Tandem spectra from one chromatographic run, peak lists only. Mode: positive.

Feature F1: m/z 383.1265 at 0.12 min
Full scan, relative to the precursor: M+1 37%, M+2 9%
big peaks (above 30% of base peak): m/z 121.026, 289.088
mid-size peaks (5-30%): m/z 46.069, 96.925, 119.081, 120.051, 197.061, 213.058
small peaks (below 5%): m/z 46.062, 65.035, 69.067, 80.941, 80.948, 93.029, 95.082, 97.107, 98.919, 123.942

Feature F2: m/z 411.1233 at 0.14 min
big peaks (above 30% of base peak): m/z 121.030, 411.118
mid-size peaks (5-30%): m/z 46.061, 57.071, 67.054, 81.068, 83.080, 93.030, 95.081, 107.965, 121.099, 123.111, 147.120, 149.018, 180.896, 197.067, 240.849, 317.072

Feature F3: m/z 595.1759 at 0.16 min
big peaks (above 30% of base peak): m/z 139.915, 213.054, 281.050, 281.062, 301.126, 409.112, 577.199, 578.111, 578.152

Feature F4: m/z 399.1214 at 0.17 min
big peaks (above 30% of base peak): m/z 213.058, 399.126
mid-size peaks (5-30%): m/z 71.083, 85.103, 111.045, 129.053
small peaks (below 5%): m/z 101.060, 121.034

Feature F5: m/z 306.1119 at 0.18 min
big peaks (above 30% of base peak): m/z 120.052, 213.048, 213.062
mid-size peaks (5-30%): m/z 45.031, 81.064, 109.098, 115.070, 120.042, 121.023, 261.085, 289.071

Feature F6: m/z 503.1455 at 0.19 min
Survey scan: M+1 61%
big peaks (above 30% of base peak): m/z 89.063, 121.029, 133.083, 224.766, 409.109
mid-size peaks (5-30%): m/z 98.913, 123.936, 147.060, 213.054, 222.051, 222.281, 222.952, 223.872, 227.077, 227.745, 228.148, 229.027, 229.183

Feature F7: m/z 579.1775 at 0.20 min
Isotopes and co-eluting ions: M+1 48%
big peaks (above 30% of base peak): m/z 355.072, 474.971

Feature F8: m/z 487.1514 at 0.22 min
big peaks (above 30% of base peak): m/z 87.044, 100.072, 112.894, 121.030, 199.077, 200.859, 226.013, 300.892

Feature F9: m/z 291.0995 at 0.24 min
big peaks (above 30% of base peak): m/z 81.071, 121.027, 125.080, 143.987, 182.080, 185.993, 197.067, 232.177, 291.096
mid-size peaks (5-30%): m/z 57.065, 83.048, 84.046, 95.085, 105.028, 109.098, 121.099, 124.081, 127.968

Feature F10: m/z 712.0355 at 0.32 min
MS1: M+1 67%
big peaks (above 30% of base peak): m/z 712.032
mid-size peaks (5-30%): m/z 519.073, 671.055, 671.095
small peaks (below 5%): m/z 518.049, 670.098, 671.117, 676.238

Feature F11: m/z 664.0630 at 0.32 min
big peaks (above 30% of base peak): m/z 664.070
mid-size peaks (5-30%): m/z 551.328

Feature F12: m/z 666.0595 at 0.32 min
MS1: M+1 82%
big peaks (above 30% of base peak): m/z 666.063
small peaks (below 5%): m/z 233.060, 245.079, 273.000, 346.974, 348.030, 357.000, 357.042, 375.005, 494.030, 501.048, 501.070, 508.999, 509.028, 514.049, 514.068, 516.046, 649.116

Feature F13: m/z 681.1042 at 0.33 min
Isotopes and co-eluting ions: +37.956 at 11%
big peaks (above 30% of base peak): m/z 516.059, 619.104, 635.112, 664.084, 666.059, 666.070

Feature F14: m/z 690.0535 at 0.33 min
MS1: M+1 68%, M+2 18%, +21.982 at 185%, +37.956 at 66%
big peaks (above 30% of base peak): m/z 525.029

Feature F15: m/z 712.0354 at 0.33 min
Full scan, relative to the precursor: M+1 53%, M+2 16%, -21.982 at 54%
big peaks (above 30% of base peak): m/z 711.998, 712.032, 712.058
mid-size peaks (5-30%): m/z 712.088

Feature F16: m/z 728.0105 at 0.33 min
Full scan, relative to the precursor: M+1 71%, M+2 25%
big peaks (above 30% of base peak): m/z 728.042, 728.095, 728.156

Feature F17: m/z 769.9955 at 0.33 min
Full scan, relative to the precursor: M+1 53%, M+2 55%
big peaks (above 30% of base peak): m/z 80.949

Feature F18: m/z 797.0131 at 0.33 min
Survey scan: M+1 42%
big peaks (above 30% of base peak): m/z 107.965, 712.036, 712.085, 715.039

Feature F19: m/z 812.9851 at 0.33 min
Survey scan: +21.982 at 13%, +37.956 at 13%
big peaks (above 30% of base peak): m/z 813.242, 813.282

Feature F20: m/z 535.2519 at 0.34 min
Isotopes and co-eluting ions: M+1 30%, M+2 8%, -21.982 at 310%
big peaks (above 30% of base peak): m/z 329.084, 329.110, 535.250
mid-size peaks (5-30%): m/z 513.285

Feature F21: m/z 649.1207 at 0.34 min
big peaks (above 30% of base peak): m/z 354.014, 354.030

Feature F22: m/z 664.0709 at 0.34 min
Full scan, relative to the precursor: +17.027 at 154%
big peaks (above 30% of base peak): m/z 664.063
mid-size peaks (5-30%): m/z 607.412, 608.375, 608.403

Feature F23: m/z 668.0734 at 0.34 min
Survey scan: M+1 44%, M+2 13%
big peaks (above 30% of base peak): m/z 358.991, 374.994, 503.063, 516.052
mid-size peaks (5-30%): m/z 156.041, 293.094, 346.992, 496.015, 502.036, 503.031, 511.033, 512.025, 524.035, 622.087, 622.115, 651.069
small peaks (below 5%): m/z 225.969, 350.020

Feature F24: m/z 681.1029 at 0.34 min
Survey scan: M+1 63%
big peaks (above 30% of base peak): m/z 681.107
mid-size peaks (5-30%): m/z 329.089, 358.999, 485.082, 485.113, 516.055, 516.078, 516.106, 525.035, 635.112, 651.119, 664.084, 664.106, 664.150, 668.023, 668.063

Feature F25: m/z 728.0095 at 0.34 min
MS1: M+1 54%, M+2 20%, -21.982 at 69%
big peaks (above 30% of base peak): m/z 728.107, 728.133
mid-size peaks (5-30%): m/z 728.266, 728.289

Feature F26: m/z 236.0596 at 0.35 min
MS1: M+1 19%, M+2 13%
big peaks (above 30% of base peak): m/z 57.071, 59.990, 144.049

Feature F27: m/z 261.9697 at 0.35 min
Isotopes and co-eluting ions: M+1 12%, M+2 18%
big peaks (above 30% of base peak): m/z 59.992, 88.025, 116.052
mid-size peaks (5-30%): m/z 87.040

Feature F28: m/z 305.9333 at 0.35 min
big peaks (above 30% of base peak): m/z 59.990, 88.021, 116.054, 193.998, 225.965
mid-size peaks (5-30%): m/z 109.915, 125.932

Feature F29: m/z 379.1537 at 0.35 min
big peaks (above 30% of base peak): m/z 267.003, 267.017, 267.038

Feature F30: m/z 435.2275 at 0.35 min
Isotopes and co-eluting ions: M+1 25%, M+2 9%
big peaks (above 30% of base peak): m/z 57.068, 149.095, 267.045, 267.063, 323.093, 323.111, 379.158, 379.177
mid-size peaks (5-30%): m/z 98.982, 323.129

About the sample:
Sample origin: Homo sapiens
Instrument: ABI Sciex 6600 TripleTOF
Study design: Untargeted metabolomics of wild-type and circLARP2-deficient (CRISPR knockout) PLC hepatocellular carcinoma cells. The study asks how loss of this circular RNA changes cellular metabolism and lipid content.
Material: Cultured cells
Strain: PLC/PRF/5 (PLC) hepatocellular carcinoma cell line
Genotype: wild type
This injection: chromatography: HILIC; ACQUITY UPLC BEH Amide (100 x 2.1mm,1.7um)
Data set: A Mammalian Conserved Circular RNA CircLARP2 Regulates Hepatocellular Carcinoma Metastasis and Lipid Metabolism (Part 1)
